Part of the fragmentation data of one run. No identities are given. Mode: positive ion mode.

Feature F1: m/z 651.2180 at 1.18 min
Peak m/z: 142.9381 164.9228 167.0433 199.2195 212.0596 223.0416 231.1714 260.8679 261.0670 279.7084 294.9062 337.1080 338.1056 348.8153 362.0284 363.1715 364.1306 372.8533 374.1287 386.1115 410.1162 426.0481 431.1469 439.1497 442.9904 453.1095 464.9402 469.2019 472.9727 473.8333 501.0136 507.1680 517.0779 522.1301 559.1699 594.9550
height: 783 783 1205 823 864 944 903 903 803 1326 864 10000 1385 864 803 1265 1144 844 723 783 1124 864 723 1085 1004 723 823 884 844 703 1044 1044 783 823 884 884

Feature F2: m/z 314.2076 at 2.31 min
Peak m/z: 77.0407 86.0999 95.0666 105.0347 106.0372 110.0582 110.0749 146.0563 149.0619 169.0661 169.1333 176.0718 183.1901 184.0790 185.1323 198.1072 203.1016 210.0150 211.0014 215.1454 225.0529 229.0756 229.1689 230.1057 245.0962 253.1783 262.0732 283.1297 295.9482 296.8619 306.8702
height: 1820 989 1169 10000 1641 1326 1191 899 6450 1349 1505 1528 831 1101 1169 1393 1011 1191 1146 1236 899 1686 966 1730 1191 1708 1349 899 517 629 584

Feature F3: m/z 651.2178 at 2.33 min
Peak m/z: 104.0714 142.0411 186.0775 202.1283 204.0858 228.0989 245.1273 249.9404 250.1133 272.1733 278.1381 279.0937 304.1359 308.1565 337.1066 338.1095 339.1060 358.9788 364.0926 381.1784 396.1121 408.1379 444.9882 445.1769 456.1738 457.0530 469.1974 481.1130 484.2136 488.0485 500.7688 551.1141 555.2892 583.8410 614.1081 619.1231
height: 962 781 1053 762 889 798 944 635 962 708 690 671 817 762 10000 1343 1779 908 835 708 690 690 998 817 744 671 908 962 617 1053 690 708 1071 617 671 708

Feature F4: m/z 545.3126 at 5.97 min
Peak m/z: 97.0968 98.9849 99.0516 111.0530 117.0733 128.0607 143.1115 151.1138 174.7948 180.1109 186.1072 203.1043 217.1582 238.1135 245.1365 249.1301 249.1615 251.1390 271.0757 307.1509 337.1023 346.2359 359.7285 369.2194 371.1814 372.1164 373.1947 385.1314 391.2135 392.2049 401.2238 417.0690 421.2159 441.2555 487.3371 545.3082
height: 7373 6162 8687 5049 5654 6362 5049 10000 7271 5352 5557 5557 5757 5557 5557 6060 5557 6665 7070 6768 9497 6162 7676 5859 7070 5254 5151 5151 7676 6162 6362 6567 8687 5654 5254 7881

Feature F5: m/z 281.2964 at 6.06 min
Peak m/z: 76.9291 82.9440 85.0811 97.0777 107.1005 111.0984 117.0667 126.1247 137.0631 138.0703 138.8937 151.0836 167.1560 169.0971 181.0842 181.1671 193.8331 205.0883 205.1306 213.1145 223.0624 246.0681 270.2321 281.2946
height: 1036 1036 998 2279 1055 1676 1299 1187 753 942 546 961 866 1205 565 923 1187 1168 1205 1111 810 1243 1299 10000

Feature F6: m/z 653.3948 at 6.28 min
Peak m/z: 48.9316 95.0899 99.0834 105.9884 125.0243 126.0404 127.0417 169.0403 169.1799 179.1076 200.1090 200.1437 202.1100 217.1555 222.1342 242.1148 245.1275 255.1065 296.1425 311.1263 337.1035 338.1070 339.1189 368.1998 369.2123 410.3055 467.0859 468.2896 536.3419 537.3655 546.3353 548.3320 564.3344 575.2134 637.3834 653.3926
height: 1076 1000 970 970 879 1030 864 1288 879 939 1864 864 1030 924 1106 924 894 1000 2136 1243 10000 2303 1243 894 1470 924 939 1076 1288 1455 1394 909 1030 939 1061 1895

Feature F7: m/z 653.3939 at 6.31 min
Peak m/z: 97.0617 100.1127 116.0690 123.0408 138.0961 153.0914 165.0531 189.0641 198.0514 215.1450 218.0940 228.1097 265.1491 284.2280 287.1006 296.1393 298.1530 299.1968 302.2152 330.1024 331.2206 337.0511 337.1054 338.1053 339.2187 367.0954 368.2162 391.2352 412.2568 425.2076 427.2678 518.3299 554.3579 565.3448 653.3863 653.3945
height: 1281 1343 1364 1426 1570 1405 1240 1178 1178 1467 1260 1219 1364 1219 1736 3450 1322 1322 1157 1219 1157 1549 10000 2520 1260 1509 1488 2542 1219 1405 1488 1301 1611 1653 1570 1364

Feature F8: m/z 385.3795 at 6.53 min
Peak m/z: 109.1135 133.0987 137.0607 167.1408 179.1420 197.0286 204.0914 205.0866 216.1401 219.0989 219.1783 229.0334 229.0695 247.1418 263.1651 265.0096 267.2699 276.1954 278.8877 283.1931 285.0259 287.1541 301.1342 317.0338 323.9265 324.3261 325.3344 338.0843 343.2575 345.3414 365.2236 369.1965 372.1510 377.1412
height: 890 852 966 985 1042 776 1118 1364 1155 1231 833 701 1155 1023 776 1155 625 814 757 720 985 606 966 644 1042 10000 2917 663 985 606 890 947 833 511

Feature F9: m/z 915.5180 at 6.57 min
Peak m/z: 126.0778 167.1100 191.1263 217.1232 226.1576 256.9656 293.1779 297.1805 310.0997 320.1561 337.0983 356.1822 369.8730 373.2372 375.1251 388.2940 389.2425 397.2285 443.2790 456.2927 457.1125 504.3381 529.0705 548.1828 571.3343 572.2754 581.1879 587.0779 655.3028 717.0369 757.2293 780.3941 840.7175 894.5383 897.5179 915.5223
height: 1191 1150 1006 1150 1109 1006 1171 1006 1499 1150 924 1027 1047 1212 1109 986 862 1068 883 1252 1191 1150 986 1027 862 965 1027 883 1315 903 1068 883 1294 2095 924 10000

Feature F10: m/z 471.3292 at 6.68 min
Peak m/z: 80.9484 95.0511 95.0840 119.0886 122.1141 130.0706 131.0905 137.0630 137.0956 149.1085 163.0771 166.0888 167.0509 209.0787 213.0883 219.1812 227.1181 230.1900 239.0376 241.1907 244.2131 258.9481 288.1183 301.0893 307.2323 323.1935 327.2237 333.0302 371.1508 374.1554 374.3669 380.8368 403.0017 447.1207 469.3174 471.3283
height: 1074 1360 1432 1169 1050 1193 1694 1241 1384 1002 1312 1432 1002 1002 1671 1527 1098 1265 1074 1002 1552 1790 1193 1456 1265 1312 1193 1360 1169 1098 1050 1217 1241 1146 1098 10000

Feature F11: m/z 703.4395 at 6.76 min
Peak m/z: 65.0964 122.1076 123.0826 149.1328 151.1105 153.0913 161.1310 177.1337 199.1605 201.1319 203.0761 209.0769 217.1261 233.0793 264.8705 277.1830 281.2263 285.1333 285.2121 301.2171 335.2213 337.1061 337.8578 351.1728 355.2162 363.2156 364.2173 365.1059 365.2143 373.2383 374.2450 387.2534 397.2562 416.2941 424.1544 701.4340
height: 677 622 789 722 722 634 778 611 667 645 645 845 611 667 645 689 733 811 756 645 1155 611 767 733 745 10000 3701 1166 1122 1411 711 677 622 767 911 967

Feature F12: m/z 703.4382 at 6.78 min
Peak m/z: 107.0490 111.0814 119.0994 121.1036 132.9886 136.0387 179.1500 181.1189 187.1455 199.1128 203.1837 204.1567 209.0757 219.0988 223.1009 233.0185 258.1938 264.1043 271.2001 287.1595 305.0551 313.1735 316.2025 329.1961 333.2237 337.1042 338.1099 361.1475 363.2136 364.2170 373.2291 381.2093 383.2496 387.2487 528.0329 700.4993
height: 1632 1565 1814 1473 1338 1520 1565 1700 1542 1655 1610 1882 1338 1451 1520 1428 1655 1361 1383 1859 1428 1610 1338 1383 1451 2109 1542 1473 10000 1632 2018 1428 1361 1383 1451 1497

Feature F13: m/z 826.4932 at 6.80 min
Peak m/z: 86.0962 242.9350 249.1522 301.1585 305.1386 323.0043 326.2311 328.2304 353.1686 363.2169 377.8829 385.1823 389.2307 392.1815 438.3056 439.3495 457.2570 466.1797 484.4017 524.2669 577.0405 582.8376 610.2031 611.1708 614.4185 673.2750 689.1087 711.4536 763.8350 782.1499 789.7678 805.5114 806.5026 807.4400 811.4384 826.4901
height: 530 540 550 678 550 501 530 540 501 511 530 698 560 599 698 511 589 638 560 540 619 599 570 589 638 530 560 530 599 727 570 550 560 530 540 10000

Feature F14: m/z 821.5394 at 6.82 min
Peak m/z: 134.0222 139.1117 141.9488 161.0024 213.1087 231.8882 233.0217 247.1451 268.7702 297.2184 315.1794 325.2134 326.2190 327.0755 329.1278 373.8289 387.2841 393.1072 438.2953 439.2994 443.2875 471.3127 471.3241 472.3254 486.3769 528.2982 539.3436 545.2966 565.2830 579.2775 616.3664 675.0041 721.3925 777.4595 804.5138 805.5182
height: 1718 1718 1600 1342 1600 1553 1553 1365 1694 1294 1412 3364 1506 1388 1365 1953 1506 1412 10000 5718 1412 2118 2047 1412 1342 1342 1294 1342 1342 1388 1482 1436 1365 1294 7622 3928

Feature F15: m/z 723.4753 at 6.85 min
Peak m/z: 72.0319 105.0736 106.0785 149.1325 159.0861 161.0578 183.7933 203.1611 207.1757 213.0971 250.2139 271.2068 289.1451 295.1969 315.1926 337.1166 369.2234 370.2172 371.2154 372.3046 373.2324 374.2366 391.2766 393.9865 406.3569 407.9171 409.1948 413.2752 439.0080 443.2665 464.0148 485.1939 521.3853 641.0771 682.6015 721.3228
height: 934 1131 984 1115 1180 967 1000 803 820 1180 934 967 836 820 1099 1672 1000 1099 1033 1197 10000 1591 901 1164 934 918 1262 967 869 934 951 869 1082 918 885 885

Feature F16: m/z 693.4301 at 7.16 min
Peak m/z: 96.0888 155.1073 175.1498 182.0914 182.1236 183.0959 193.0921 195.1387 212.8476 213.0942 227.1062 230.9387 237.1544 263.0266 299.1920 314.1805 319.2285 327.2732 337.0983 357.2410 358.2410 359.2491 361.2761 376.7747 379.8019 382.1726 383.2381 471.2838 495.3017 509.9606 575.4706 591.3433 634.2504 689.4009 691.4266 693.4359
height: 734 641 688 734 839 734 676 652 618 664 804 757 618 757 676 652 1130 816 1247 10000 4092 734 652 629 676 652 688 688 723 629 828 711 629 711 839 2214

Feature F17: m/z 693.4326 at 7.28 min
Peak m/z: 98.0688 105.0755 117.0668 139.0787 151.0176 164.9278 176.0638 183.1281 197.0955 201.1290 220.1092 274.8953 299.1436 312.2946 329.1750 333.1837 337.1042 338.0038 338.1084 341.0108 345.2563 356.2365 357.2402 358.2436 362.9326 365.1285 376.3232 381.2267 457.2780 484.9397 495.3430 527.3707 566.3133 632.4591 691.4272 693.4346
height: 479 612 541 576 550 470 514 461 479 674 479 550 576 612 470 488 2615 558 1339 497 541 550 10000 2288 514 913 629 807 567 541 488 497 541 505 771 1241

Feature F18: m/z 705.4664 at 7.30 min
Peak m/z: 91.0514 93.0769 135.0828 149.1328 155.1097 157.0617 165.0938 187.1173 191.0589 215.1039 224.8829 225.0767 233.1247 235.1322 244.1410 263.9719 271.2034 307.2184 313.1796 357.2420 358.2472 371.2173 373.2171 375.0287 375.2597 389.2384 393.3908 395.2364 398.2234 408.2462 422.2692 473.9239 479.3050 558.4130 579.9663 637.3979
height: 1375 1085 1863 1953 977 1121 1953 1193 1230 1049 1320 1140 1067 1085 1067 995 1121 1049 1393 10000 1121 1627 1682 1067 995 1248 1176 1085 1212 995 995 1140 1284 1031 1013 1248

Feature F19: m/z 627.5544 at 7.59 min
Peak m/z: 95.0899 117.0304 169.1049 171.0336 174.1385 175.1157 178.0795 191.1112 201.1320 210.1361 211.0506 218.1555 221.2522 225.2230 225.2737 249.1555 251.1140 267.1531 289.1451 303.0104 310.2328 311.1158 311.1894 315.1927 317.1118 325.2722 371.3196 375.2331 385.2449 441.2935 450.1778 461.0481 481.3311 510.9803 512.2032 624.4170
height: 1581 1349 1581 1395 1349 1511 1349 1279 1442 1418 1418 1163 1372 1209 1488 1186 1209 1976 1395 1186 1581 1349 1302 1163 1465 10000 1186 1140 1232 1326 1372 1349 1442 1186 1418 1209

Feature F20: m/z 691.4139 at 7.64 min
Peak m/z: 105.0770 107.9787 113.1007 119.0757 150.1396 163.0773 173.0961 173.1405 188.1195 196.1091 207.1357 211.0361 219.0990 249.1492 251.1064 262.1505 285.2156 303.2319 304.2296 311.1999 337.1038 337.2846 340.1198 355.2187 361.1402 361.1780 428.1844 439.3206 453.1970 481.3181 493.1869 521.3492 603.7780 689.2029 689.3932 691.4208
height: 1808 1610 1780 1864 1469 1526 3108 1526 1921 1440 1836 1582 1497 1666 1752 1949 2090 1752 1497 1694 2542 1921 1497 2373 1921 1808 1892 1808 1526 1638 1808 1497 1780 1582 1526 10000

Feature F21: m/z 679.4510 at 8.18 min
Peak m/z: 52.9878 106.0416 109.1053 143.0807 147.1176 179.0702 197.0761 206.0956 211.0389 219.1372 233.1461 253.1624 291.2173 293.1779 301.2136 330.2032 337.1123 338.1465 343.0918 365.1342 365.3095 380.2320 386.1895 401.2559 416.3347 465.3860 472.2508 563.4695 575.1797 615.4486 633.2245 675.4315 676.4244 677.2626 677.4321 679.4558
height: 1671 1351 1450 1475 1450 1475 1892 1696 1548 1475 1400 1523 1671 1376 1499 1769 1793 1425 2014 3193 1647 1351 1425 1400 1499 1499 1425 1376 1376 1917 1475 2383 3169 1499 8281 10000

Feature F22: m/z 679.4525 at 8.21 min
Peak m/z: 109.0658 134.0268 145.9122 147.0203 147.0863 173.9182 175.1371 189.1295 221.1132 234.1336 243.1365 249.0832 268.0505 272.1438 274.1873 299.1954 301.0033 301.2092 326.2168 337.1013 365.1326 366.1436 389.2033 425.3262 444.2631 471.2768 473.2882 480.2675 485.3778 499.3152 528.3347 551.2868 559.3343 676.4305 677.4346 679.4564
height: 992 876 876 926 1091 909 926 1008 876 1141 1074 876 992 892 942 876 892 876 926 1207 1041 1074 1008 1025 959 1058 892 926 926 1124 1041 942 1058 2148 6597 10000

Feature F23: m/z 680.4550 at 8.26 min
Peak m/z: 97.0655 135.0089 137.0980 177.0993 189.0065 193.0865 201.1347 261.1054 279.0903 286.1546 287.2451 311.1436 337.1058 347.2502 349.2773 351.2510 353.3020 353.3523 353.3852 354.3042 361.9261 365.1370 365.3832 370.2247 388.2469 393.2292 402.1722 402.8820 423.2256 515.4922 539.3248 578.3591 606.8293 647.4847 677.4371 680.4493
height: 965 1059 778 911 858 724 938 724 737 831 737 858 2573 804 938 737 10000 1340 845 2051 831 804 911 778 804 791 818 737 791 911 791 898 737 858 1032 1354

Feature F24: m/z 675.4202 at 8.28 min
Peak m/z: 82.9439 93.0693 117.0927 151.1178 164.9253 168.0467 176.8719 203.1441 213.1202 222.8902 225.1692 260.1523 268.0081 273.1908 279.1932 306.2576 308.1215 309.0573 334.9993 335.2457 341.2056 346.2729 363.2093 402.2559 425.3384 458.2521 465.2658 501.1691 507.1722 512.3244 512.3919 549.3282 561.3575 605.4541 673.4135 675.4277
height: 1370 1414 1543 1174 1239 1239 1239 1152 1392 1392 1283 1348 1283 1174 1370 1152 1152 1609 1174 1348 1565 1174 1152 1370 1522 1370 1631 1283 1152 1522 1587 1239 1196 1218 1804 10000

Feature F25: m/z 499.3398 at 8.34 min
Peak m/z: 88.9920 109.0036 117.0713 151.0104 167.0453 168.0387 168.0752 169.0378 170.0187 177.0909 183.1123 201.0532 207.1015 215.0779 215.1421 227.0945 249.1489 289.2670 307.3002 353.2989 354.2905 365.1329 381.2875 391.1355 403.3615 417.0291 417.3651 426.3110 445.3816 449.3012 478.4227 481.3227 497.2694 497.3100 497.3499 499.3390
height: 1493 956 806 1812 1779 3977 1107 939 856 1393 872 956 956 1040 1276 789 939 1024 923 1359 1107 806 1560 822 755 755 956 1107 1024 839 906 1241 1124 755 755 10000

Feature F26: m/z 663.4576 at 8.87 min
Peak m/z: 95.0822 104.1060 105.0675 171.0155 173.1249 193.0894 194.0131 206.0929 216.1520 227.1094 227.1394 232.2033 233.1432 238.0094 265.1944 279.2666 305.2117 315.1857 326.2565 337.1132 351.1806 367.3125 379.0007 383.2228 393.2178 404.2082 493.3637 521.2359 537.3053 560.1295 598.4076 609.4212 634.3911 660.4322 661.4445 663.4569
height: 839 1154 979 892 1066 839 892 997 874 1328 1066 1031 804 892 804 944 909 1154 874 927 1102 839 874 909 822 1119 839 857 874 1031 892 857 1014 1241 3286 10000

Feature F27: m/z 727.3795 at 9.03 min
Peak m/z: 125.0621 154.8748 161.0957 223.0981 226.9473 230.8754 233.1523 251.1267 254.8289 284.0939 310.8599 336.1685 336.2158 336.8102 337.1052 338.1080 339.1146 347.2912 358.1696 367.1867 375.3140 393.3083 400.1857 408.9095 413.2653 415.2811 415.3094 418.1906 450.7723 510.7063 569.4641 571.4438 581.3751 612.4910 639.8649 725.6487
height: 757 586 769 720 635 928 610 745 635 671 830 610 671 610 10000 3833 610 647 867 598 586 659 586 830 2307 842 610 684 598 781 562 574 598 574 574 598

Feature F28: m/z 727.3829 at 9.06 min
Peak m/z: 142.9382 147.0189 171.1013 203.1301 207.1273 208.2043 218.1909 219.9031 219.9267 236.2341 236.8792 246.0091 267.2670 276.0075 288.8277 315.1258 327.8275 337.1065 338.1063 339.1149 344.7806 365.1367 369.2238 381.1167 381.3108 412.8019 414.2673 445.1689 461.1337 528.7922 557.3638 565.5198 587.2856 612.4997 627.5356 725.6758
height: 839 927 892 892 857 961 1241 892 927 927 874 1031 909 1031 944 1486 961 10000 2168 1189 944 1136 857 909 1084 1049 1031 1049 857 961 892 892 1084 874 979 1049

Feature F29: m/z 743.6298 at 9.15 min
Peak m/z: 83.0835 116.0712 132.9888 158.9684 166.2146 168.0417 199.1579 209.0743 216.9272 217.0736 233.0249 258.0121 290.9598 301.1346 326.3391 338.3406 339.1089 345.3566 380.3147 381.3689 384.1924 398.3247 402.3041 407.2432 407.3595 430.2148 439.3904 461.6674 494.2604 496.3839 500.0621 520.6960 558.0802 740.6763 741.6124 743.6258
height: 1198 898 948 1031 832 832 898 915 898 848 865 1148 932 848 848 898 932 898 5854 882 882 1048 965 915 848 999 965 898 948 1031 1048 1132 882 865 965 10000

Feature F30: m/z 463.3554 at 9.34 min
Peak m/z: 84.0848 96.0928 105.0716 107.0882 120.0908 121.1015 123.1180 134.1075 149.1330 158.9584 167.0459 178.8417 180.1066 184.8972 190.8998 192.1762 200.9742 203.1839 208.0638 210.9958 231.1262 239.1609 255.0766 270.3140 293.2156 297.1259 316.1711 334.1961 339.3066 341.2904 373.3027 403.9245 443.3254 461.1592 461.3300 463.3608
height: 6538 10000 5259 9614 5259 6665 5640 6924 10000 6152 8848 5771 5259 8716 5513 5771 5386 5513 5127 5771 4614 6411 7178 6797 4871 4871 6025 8076 5898 5513 5386 5259 6025 8716 6797 9360

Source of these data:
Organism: Porites
MS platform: maXis
Study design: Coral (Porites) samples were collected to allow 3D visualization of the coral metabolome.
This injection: material: coral tissue
Title: 3D Coral Metabolomics
